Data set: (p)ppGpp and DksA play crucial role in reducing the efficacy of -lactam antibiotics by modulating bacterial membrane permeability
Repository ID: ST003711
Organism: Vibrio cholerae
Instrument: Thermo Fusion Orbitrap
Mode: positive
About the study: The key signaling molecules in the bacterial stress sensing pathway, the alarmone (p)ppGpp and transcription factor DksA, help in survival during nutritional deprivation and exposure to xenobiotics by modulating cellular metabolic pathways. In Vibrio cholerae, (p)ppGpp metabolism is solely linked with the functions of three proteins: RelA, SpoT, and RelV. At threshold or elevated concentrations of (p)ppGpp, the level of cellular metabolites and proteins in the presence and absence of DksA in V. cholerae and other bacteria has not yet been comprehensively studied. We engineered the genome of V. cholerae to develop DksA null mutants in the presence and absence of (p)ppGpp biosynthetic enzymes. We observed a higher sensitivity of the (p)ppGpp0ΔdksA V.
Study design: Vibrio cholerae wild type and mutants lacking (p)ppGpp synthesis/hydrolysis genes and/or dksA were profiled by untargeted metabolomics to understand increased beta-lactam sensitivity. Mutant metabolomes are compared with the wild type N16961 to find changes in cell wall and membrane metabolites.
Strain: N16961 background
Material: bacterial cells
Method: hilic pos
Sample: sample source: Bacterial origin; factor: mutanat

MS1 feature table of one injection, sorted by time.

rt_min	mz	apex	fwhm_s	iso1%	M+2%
1.96	158.9811	5.0e3	19	-	-
1.99	161.0921	3.8e4	16	-	-
1.99	723.5321	3.4e4	48	-	-
1.99	882.5415	2.7e4	46	-	-
1.99	768.5382	2.2e4	12	49	-
1.99	144.0656	1.8e4	16	-	-
1.99	243.1704	1.8e4	23	-	-
1.99	566.5191	1.4e4	46	56	-
1.99	272.1857	1.2e4	14	-	-
1.99	413.9801	8.4e3	48	-	-
1.99	147.0765	8.0e3	14	-	-
1.99	466.9834	6.7e3	44	-	-
2.02	360.9773	4.1e4	66	-	-
2.02	356.2545	1.6e4	28	-	-
2.02	134.0812	6.9e3	11	-	-
2.02	252.9732	6.4e3	39	-	-
2.02	431.0158	5.9e3	34	-	-
2.02	606.8716	5.8e3	16	-	-
2.02	584.8583	5.7e3	28	-	-
2.02	100.0758	5.5e3	16	-	-
2.02	186.2216	4.8e3	11	-	-
2.05	480.3086	6.1e4	14	27	-
2.05	721.5342	2.2e4	48	-	-
2.05	258.1813	1.5e4	25	-	-
2.05	246.0973	8.9e3	23	-	-
2.05	888.5323	7.3e3	30	-	-
2.05	680.9936	7.2e3	48	-	-
2.05	490.2331	6.4e3	18	-	-
2.05	145.0972	5.4e3	11	-	-
2.05	457.5173	4.5e3	27	-	-
2.08	720.0191	2.1e4	50	-	-
2.08	714.0299	1.4e4	50	-	-
2.08	483.0202	1.1e4	44	-	-
2.08	540.3305	7.5e3	32	-	-
2.08	564.0224	7.3e3	21	-	-
2.08	371.2655	5.8e3	12	-	-
2.11	394.2837	3.5e4	9	-	-
2.11	502.3166	2.5e4	12	-	-
2.11	375.0169	7.3e3	32	-	-
2.11	376.0153	6.7e3	41	-	-
2.11	492.2487	6.5e3	16	-	-
2.11	264.1078	5.8e3	12	-	-
2.14	130.0863	3.1e4	11	-	-
2.14	426.2617	2.1e4	18	-	-
2.14	307.9735	1.6e4	46	-	-
2.14	303.9793	1.6e4	46	-	-
2.14	121.0397	1.2e4	35	-	-
2.14	202.2166	1.2e4	41	-	-
2.14	128.0707	9.3e3	25	-	-
2.14	349.5135	8.9e3	46	-	-
2.14	429.0185	8.7e3	32	-	-
2.14	628.8844	7.6e3	12	-	-
2.14	724.0137	7.0e3	43	-	-
2.14	719.5387	5.4e3	28	-	-
2.14	676.9992	5.4e3	30	-	-
2.14	464.9863	4.9e3	16	-	-
2.17	724.5299	3.0e4	48	74	53
2.17	139.0503	2.1e4	39	-	-
2.17	356.9826	1.9e4	48	-	-
2.17	559.9488	1.1e4	20	-	-
2.17	128.0819	9.1e3	12	-	-
2.17	925.0806	8.8e3	27	-	-
2.17	927.0775	8.8e3	30	-	-
2.17	521.9838	8.5e3	48	-	-
2.17	678.9969	8.3e3	44	-	-
2.17	575.5036	7.7e3	12	-	-
2.17	650.3957	7.3e3	35	-	-
2.17	377.0138	6.9e3	25	-	-
2.17	343.0419	6.7e3	28	-	-
2.17	485.0174	6.1e3	32	-	-
2.17	614.5300	4.9e3	14	-	-
2.20	738.5280	5.4e4	9	48	-
2.20	764.5435	3.0e4	14	54	-
2.20	736.5126	2.3e4	12	-	-
2.20	887.5339	1.4e4	46	-	-
2.20	258.1085	1.1e4	18	-	-
2.20	348.5151	9.6e3	46	-	-
2.20	617.5254	9.2e3	39	-	-
2.20	244.2272	7.6e3	11	-	-
2.20	672.4091	7.3e3	28	-	-
2.20	694.4224	7.0e3	28	-	-
2.20	606.5612	6.9e3	25	-	-
2.20	402.5169	6.7e3	34	-	-
2.20	992.5419	6.2e3	21	-	-
2.20	687.5646	5.8e3	28	-	-
2.20	309.9707	4.9e3	37	-	-
2.23	564.5221	4.0e4	46	-	-
2.23	712.5675	2.1e4	23	-	-
2.23	362.9740	1.8e4	51	-	-
2.23	192.1747	8.7e3	9	-	-
2.23	235.1191	8.4e3	12	-	-
2.23	528.5544	8.2e3	23	-	-
2.23	976.0862	7.6e3	18	-	-
2.23	581.5586	7.1e3	23	-	-
2.26	563.5236	4.8e4	46	-	-
2.26	561.5266	3.7e4	46	-	-
2.26	884.5383	2.6e4	44	-	-
2.26	548.0662	2.1e4	35	-	-
2.26	143.0816	1.4e4	14	-	-
2.26	710.5713	1.2e4	28	-	-
